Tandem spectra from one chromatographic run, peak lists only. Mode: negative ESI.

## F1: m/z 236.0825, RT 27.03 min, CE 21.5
m/z | RA
----- | -----
236.083 | 220
204.940 | 188
203.940 | 232
190.928 | 115
181.900 | 84
178.040 | 999
176.025 | 637
174.008 | 273
145.930 | 227
135.992 | 79
112.984 | 140
107.925 | 123
103.919 | 530
91.930 | 203
87.924 | 165
53.962 | 64

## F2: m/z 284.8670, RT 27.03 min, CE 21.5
m/z | RA
----- | -----
252.877 | 999
238.875 | 38
182.148 | 36
158.889 | 110
119.016 | 35
112.984 | 141
74.925 | 31
70.105 | 37
70.081 | 107
70.076 | 233

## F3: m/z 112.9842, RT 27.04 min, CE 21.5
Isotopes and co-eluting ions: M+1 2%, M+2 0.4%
m/z | RA
----- | -----
112.984 | 97
68.994 | 999

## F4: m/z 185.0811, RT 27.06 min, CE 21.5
m/z | RA
----- | -----
185.081 | 228
156.894 | 999
141.903 | 56
141.091 | 296
140.899 | 637
140.867 | 41
139.889 | 55
138.889 | 100
127.888 | 61
127.835 | 23
126.889 | 22
125.096 | 94
123.080 | 45
97.064 | 40

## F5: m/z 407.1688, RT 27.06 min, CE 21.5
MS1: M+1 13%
m/z | RA
----- | -----
361.781 | 51
348.256 | 55
210.233 | 47
112.984 | 999
68.994 | 54

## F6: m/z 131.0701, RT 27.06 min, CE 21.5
m/z | RA
----- | -----
131.070 | 779
113.925 | 433
99.924 | 275
87.044 | 999
85.064 | 418

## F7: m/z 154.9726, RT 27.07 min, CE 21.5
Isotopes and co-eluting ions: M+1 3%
m/z | RA
----- | -----
154.972 | 34
112.984 | 999
101.037 | 20
68.994 | 172
60.986 | 282
58.990 | 112

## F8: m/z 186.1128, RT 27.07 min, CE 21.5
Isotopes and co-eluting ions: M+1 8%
m/z | RA
----- | -----
186.113 | 999
169.087 | 26
163.172 | 25
158.892 | 360
142.897 | 274
141.904 | 47
139.888 | 83
127.888 | 68
125.096 | 639
125.060 | 19
115.919 | 23
97.914 | 25
57.974 | 36

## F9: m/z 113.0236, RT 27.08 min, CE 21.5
m/z | RA
----- | -----
68.994 | 999
59.049 | 20

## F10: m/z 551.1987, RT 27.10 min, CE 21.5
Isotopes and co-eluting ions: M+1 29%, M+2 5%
m/z | RA
----- | -----
112.984 | 999
68.994 | 117

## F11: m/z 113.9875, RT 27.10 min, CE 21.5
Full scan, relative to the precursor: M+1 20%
m/z | RA
----- | -----
113.988 | 156
97.930 | 52
69.998 | 907
68.994 | 999
59.049 | 46
57.033 | 32

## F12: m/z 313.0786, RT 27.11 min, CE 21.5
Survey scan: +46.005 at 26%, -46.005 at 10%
m/z | RA
----- | -----
297.045 | 41
286.705 | 35
255.233 | 99
213.945 | 38
154.120 | 30
91.021 | 999
75.007 | 727

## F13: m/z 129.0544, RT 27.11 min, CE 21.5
m/z | RA
----- | -----
101.023 | 225
96.972 | 188
85.028 | 999

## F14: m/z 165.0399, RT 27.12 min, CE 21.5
m/z | RA
----- | -----
165.040 | 661
149.009 | 999
136.931 | 99
121.065 | 128
121.038 | 79
121.028 | 579
101.926 | 66
96.959 | 103
95.978 | 79

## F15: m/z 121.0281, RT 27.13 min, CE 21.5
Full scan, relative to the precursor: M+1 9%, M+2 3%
m/z | RA
----- | -----
121.028 | 999
94.028 | 37
89.590 | 20
87.638 | 20
87.317 | 19
70.887 | 84
66.541 | 17
56.400 | 18

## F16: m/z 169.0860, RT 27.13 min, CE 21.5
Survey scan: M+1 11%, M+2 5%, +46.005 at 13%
m/z | RA
----- | -----
169.086 | 418
125.096 | 999
125.059 | 49
100.966 | 38
97.064 | 62
81.034 | 25
71.049 | 69

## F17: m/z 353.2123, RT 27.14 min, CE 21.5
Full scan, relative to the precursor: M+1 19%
m/z | RA
----- | -----
353.212 | 999
327.203 | 18
241.934 | 19
154.041 | 16
93.941 | 16
70.941 | 18

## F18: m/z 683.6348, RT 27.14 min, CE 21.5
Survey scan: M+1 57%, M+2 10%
m/z | RA
----- | -----
683.635 | 999
639.646 | 51
592.457 | 16
499.202 | 18
475.412 | 15
337.996 | 16
75.961 | 58
71.089 | 46
71.085 | 42
60.046 | 14

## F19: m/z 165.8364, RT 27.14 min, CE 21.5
m/z | RA
----- | -----
165.836 | 999
159.871 | 44
122.060 | 50
70.970 | 236

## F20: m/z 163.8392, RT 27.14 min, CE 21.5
m/z | RA
----- | -----
163.839 | 999
120.044 | 52

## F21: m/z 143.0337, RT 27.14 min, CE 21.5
m/z | RA
----- | -----
143.034 | 999
118.858 | 505
113.925 | 861

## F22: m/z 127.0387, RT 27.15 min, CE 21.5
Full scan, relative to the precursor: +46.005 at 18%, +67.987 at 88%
m/z | RA
----- | -----
127.039 | 380
83.049 | 999
60.040 | 317

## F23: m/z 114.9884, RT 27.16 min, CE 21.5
m/z | RA
----- | -----
99.924 | 617
97.930 | 153
78.917 | 51
71.049 | 67
70.071 | 584
68.994 | 999

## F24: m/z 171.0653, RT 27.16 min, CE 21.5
m/z | RA
----- | -----
171.065 | 283
127.112 | 82
127.075 | 460
112.984 | 74
80.065 | 37
76.956 | 48
74.960 | 38
69.001 | 999
59.012 | 46

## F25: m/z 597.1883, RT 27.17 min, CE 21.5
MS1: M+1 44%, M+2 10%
m/z | RA
----- | -----
507.362 | 49
273.183 | 57
158.974 | 999
115.919 | 533
112.984 | 104
100.932 | 159

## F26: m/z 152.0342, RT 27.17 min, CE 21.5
m/z | RA
----- | -----
152.034 | 999
122.036 | 56
109.064 | 57
108.044 | 53
71.001 | 205

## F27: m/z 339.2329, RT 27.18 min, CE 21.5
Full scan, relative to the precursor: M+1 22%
m/z | RA
----- | -----
339.233 | 999
163.111 | 39

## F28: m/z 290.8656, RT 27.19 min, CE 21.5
m/z | RA
----- | -----
290.866 | 29
258.876 | 999
258.848 | 27
164.888 | 107
112.984 | 49

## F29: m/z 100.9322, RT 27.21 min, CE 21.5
m/z | RA
----- | -----
100.932 | 999
57.033 | 23

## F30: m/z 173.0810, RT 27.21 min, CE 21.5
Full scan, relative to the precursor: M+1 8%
m/z | RA
----- | -----
173.081 | 999
154.946 | 33
148.978 | 27
131.084 | 24
129.878 | 253
129.091 | 92
129.054 | 51
127.111 | 40
112.984 | 69
112.084 | 28
111.080 | 601
108.882 | 26
76.957 | 32
68.102 | 22
59.012 | 69

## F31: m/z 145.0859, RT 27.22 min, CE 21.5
m/z | RA
----- | -----
145.086 | 138
120.881 | 20
116.927 | 28
116.919 | 108
115.919 | 999
101.932 | 30
101.059 | 186
100.932 | 388
99.924 | 51
99.080 | 81
83.049 | 181
53.026 | 22

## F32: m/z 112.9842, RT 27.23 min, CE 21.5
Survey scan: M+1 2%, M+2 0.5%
m/z | RA
----- | -----
112.984 | 103
68.994 | 999

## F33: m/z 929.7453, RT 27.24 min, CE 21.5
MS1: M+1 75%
m/z | RA
----- | -----
785.535 | 190
733.909 | 208
399.712 | 211
325.312 | 200
302.753 | 184
287.023 | 170
176.964 | 167
110.008 | 161
70.932 | 999

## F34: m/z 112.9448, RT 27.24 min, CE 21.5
m/z | RA
----- | -----
68.994 | 999

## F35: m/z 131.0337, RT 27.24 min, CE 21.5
m/z | RA
----- | -----
131.034 | 421
113.925 | 310
99.925 | 249
87.044 | 999
85.064 | 348
83.871 | 93

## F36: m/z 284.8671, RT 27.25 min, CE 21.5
m/z | RA
----- | -----
284.867 | 49
255.201 | 27
252.877 | 999
252.851 | 55
223.029 | 28
158.890 | 72
116.030 | 23
112.984 | 103
70.916 | 53
70.911 | 83

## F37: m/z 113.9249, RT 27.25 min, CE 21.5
m/z | RA
----- | -----
113.925 | 361
97.930 | 45
69.998 | 999
68.994 | 950
59.049 | 59
57.033 | 29

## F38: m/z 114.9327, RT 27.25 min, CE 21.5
m/z | RA
----- | -----
114.933 | 999
99.924 | 360
97.930 | 88
71.085 | 181
71.012 | 46
68.994 | 713
59.048 | 35
59.013 | 37

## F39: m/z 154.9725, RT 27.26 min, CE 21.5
m/z | RA
----- | -----
154.973 | 31
112.984 | 999
68.994 | 173
60.986 | 272
58.990 | 105

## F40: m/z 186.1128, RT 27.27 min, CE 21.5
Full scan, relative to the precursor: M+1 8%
m/z | RA
----- | -----
186.113 | 999
181.777 | 17
177.896 | 15
158.892 | 333
143.070 | 23
142.897 | 196
141.904 | 59
139.888 | 45
127.888 | 50
125.096 | 614
88.038 | 19
66.054 | 16
58.040 | 17
57.974 | 28

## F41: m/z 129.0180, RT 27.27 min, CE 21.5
m/z | RA
----- | -----
129.018 | 420
101.023 | 429
85.028 | 809
70.928 | 999
57.033 | 234

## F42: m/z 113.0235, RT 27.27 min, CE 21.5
m/z | RA
----- | -----
68.994 | 999

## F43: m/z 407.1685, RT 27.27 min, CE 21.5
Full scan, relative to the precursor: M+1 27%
m/z | RA
----- | -----
203.590 | 45
166.262 | 41
142.275 | 44
128.816 | 46
124.592 | 46
121.444 | 36
112.984 | 999
92.785 | 45
91.521 | 36
86.550 | 40
72.196 | 35
70.150 | 403
70.146 | 52
68.994 | 91
51.245 | 39

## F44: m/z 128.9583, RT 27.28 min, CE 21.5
m/z | RA
----- | -----
101.023 | 646
85.028 | 999
84.984 | 461
61.987 | 453

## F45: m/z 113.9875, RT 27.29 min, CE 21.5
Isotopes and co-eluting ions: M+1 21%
m/z | RA
----- | -----
113.988 | 189
97.930 | 42
70.028 | 27
69.998 | 903
69.058 | 232
69.054 | 214
68.994 | 999
59.049 | 52
57.033 | 23

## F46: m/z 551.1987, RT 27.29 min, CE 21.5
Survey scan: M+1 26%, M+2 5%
m/z | RA
----- | -----
112.984 | 999
68.994 | 108

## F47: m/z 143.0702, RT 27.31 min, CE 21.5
m/z | RA
----- | -----
143.070 | 718
113.925 | 999
61.987 | 644

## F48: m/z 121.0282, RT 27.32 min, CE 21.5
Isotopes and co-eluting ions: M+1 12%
m/z | RA
----- | -----
121.028 | 999
101.882 | 18
97.267 | 77
81.371 | 20

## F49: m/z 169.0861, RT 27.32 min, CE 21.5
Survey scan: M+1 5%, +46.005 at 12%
m/z | RA
----- | -----
169.086 | 422
141.091 | 30
134.864 | 72
126.099 | 31
125.096 | 999
125.059 | 52
97.064 | 51
83.049 | 32
71.049 | 77

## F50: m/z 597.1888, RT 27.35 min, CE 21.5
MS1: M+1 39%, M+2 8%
m/z | RA
----- | -----
532.281 | 40
352.966 | 37
323.201 | 37
244.786 | 38
241.916 | 32
158.974 | 999
135.826 | 36
115.919 | 497
112.984 | 188
100.932 | 223

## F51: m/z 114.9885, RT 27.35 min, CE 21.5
m/z | RA
----- | -----
114.989 | 117
99.924 | 806
97.930 | 88
71.049 | 55
71.012 | 78
68.994 | 999
60.973 | 53

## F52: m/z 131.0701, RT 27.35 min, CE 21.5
m/z | RA
----- | -----
131.070 | 628
113.925 | 529
99.924 | 180
96.945 | 102
94.131 | 117
87.044 | 999
85.064 | 421

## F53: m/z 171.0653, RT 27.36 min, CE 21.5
m/z | RA
----- | -----
171.065 | 629
153.091 | 102
127.111 | 180
127.075 | 999
112.984 | 340
111.080 | 144
109.064 | 158
95.975 | 82
76.956 | 101
70.940 | 441
68.913 | 81

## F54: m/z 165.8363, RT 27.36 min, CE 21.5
m/z | RA
----- | -----
166.050 | 374
166.013 | 85
165.978 | 395
165.836 | 999
165.055 | 52

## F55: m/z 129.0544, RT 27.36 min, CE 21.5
m/z | RA
----- | -----
129.054 | 295
108.008 | 194
101.023 | 456
99.924 | 286
93.013 | 236
85.039 | 245
85.028 | 999

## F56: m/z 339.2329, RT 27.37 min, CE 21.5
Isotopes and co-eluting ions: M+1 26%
m/z | RA
----- | -----
339.233 | 999
163.112 | 35

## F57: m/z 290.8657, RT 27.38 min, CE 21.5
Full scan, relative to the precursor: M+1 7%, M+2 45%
m/z | RA
----- | -----
290.866 | 33
258.904 | 21
258.876 | 999
258.847 | 27
164.888 | 104
112.984 | 68
71.052 | 81
71.048 | 30

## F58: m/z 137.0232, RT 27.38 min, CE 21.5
m/z | RA
----- | -----
137.023 | 999
108.020 | 336
93.045 | 148
93.033 | 915

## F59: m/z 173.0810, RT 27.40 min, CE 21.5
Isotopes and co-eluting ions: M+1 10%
m/z | RA
----- | -----
173.081 | 999
130.932 | 23
129.878 | 198
129.091 | 35
129.054 | 26
128.880 | 46
127.111 | 28
112.984 | 57
111.080 | 577
99.924 | 28
78.953 | 37
62.085 | 22
59.012 | 84
57.055 | 24

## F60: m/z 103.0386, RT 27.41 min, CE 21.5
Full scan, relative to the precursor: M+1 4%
m/z | RA
----- | -----
103.039 | 212
61.987 | 131
59.049 | 252
57.033 | 999

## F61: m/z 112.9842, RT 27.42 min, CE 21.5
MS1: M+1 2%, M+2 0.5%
m/z | RA
----- | -----
112.984 | 90
68.994 | 999

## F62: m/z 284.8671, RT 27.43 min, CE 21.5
m/z | RA
----- | -----
252.877 | 999
158.889 | 101
125.954 | 22
112.984 | 89

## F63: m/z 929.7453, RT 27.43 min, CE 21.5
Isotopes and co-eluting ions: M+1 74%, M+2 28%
m/z | RA
----- | -----
672.812 | 999
276.230 | 890
193.925 | 890
174.929 | 888

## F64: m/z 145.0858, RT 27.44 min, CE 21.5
m/z | RA
----- | -----
145.086 | 137
128.082 | 21
116.927 | 33
116.920 | 115
115.919 | 999
101.933 | 29
101.059 | 226
100.932 | 370
99.924 | 32
99.080 | 108
83.049 | 199

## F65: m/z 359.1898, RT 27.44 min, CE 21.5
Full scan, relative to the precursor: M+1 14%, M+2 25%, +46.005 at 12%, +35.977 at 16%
m/z | RA
----- | -----
176.367 | 170
154.044 | 159
80.581 | 160
70.932 | 999
65.778 | 196
59.261 | 149

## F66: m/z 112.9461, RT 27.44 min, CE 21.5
m/z | RA
----- | -----
68.994 | 999

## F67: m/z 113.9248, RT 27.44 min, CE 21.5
m/z | RA
----- | -----
113.925 | 341
97.930 | 32
69.998 | 850
68.994 | 999
59.049 | 58
57.033 | 45

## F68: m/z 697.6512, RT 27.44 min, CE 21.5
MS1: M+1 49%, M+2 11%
m/z | RA
----- | -----
697.650 | 999
653.660 | 39
348.756 | 15
324.670 | 15
174.199 | 15
65.883 | 12

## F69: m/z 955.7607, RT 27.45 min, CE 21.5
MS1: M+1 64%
m/z | RA
----- | -----
881.311 | 622
817.292 | 597
552.467 | 490
353.342 | 999
320.661 | 599
200.844 | 682

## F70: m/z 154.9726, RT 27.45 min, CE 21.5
m/z | RA
----- | -----
154.973 | 24
112.984 | 999
111.080 | 35
111.044 | 24
68.994 | 171
60.986 | 232
58.990 | 115

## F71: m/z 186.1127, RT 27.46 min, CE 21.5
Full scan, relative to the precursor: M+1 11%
m/z | RA
----- | -----
186.113 | 999
169.085 | 18
158.892 | 195
153.836 | 19
142.897 | 139
141.904 | 38
139.888 | 35
129.144 | 19
127.888 | 29
126.923 | 15
125.096 | 551
116.857 | 16
112.984 | 22
99.924 | 19
85.876 | 20
85.065 | 17
59.012 | 29
57.974 | 26

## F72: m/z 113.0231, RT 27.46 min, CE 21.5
m/z | RA
----- | -----
68.994 | 999
59.049 | 21

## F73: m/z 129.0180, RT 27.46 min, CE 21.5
m/z | RA
----- | -----
129.018 | 731
101.023 | 220
85.028 | 999
54.976 | 164

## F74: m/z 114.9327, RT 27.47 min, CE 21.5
m/z | RA
----- | -----
114.933 | 999
99.924 | 494
97.930 | 148
93.119 | 49
78.888 | 49
71.088 | 93
71.084 | 194
71.012 | 75
68.994 | 855
60.999 | 48

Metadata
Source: Solanum lycopersicum
Mass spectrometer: Thermo Q Exactive Plus Orbitrap
Run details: strain: Moneymaker; method: C30 reversed phase, negative mode; extract: isopropanol/chloroform/methanol lipid extraction; treatment: hypoxia (48 h waterlogging); material: roots; chromatography: Reversed phase; Thermo Accucore C30 (150 x 2.1mm,2.6um)
Project: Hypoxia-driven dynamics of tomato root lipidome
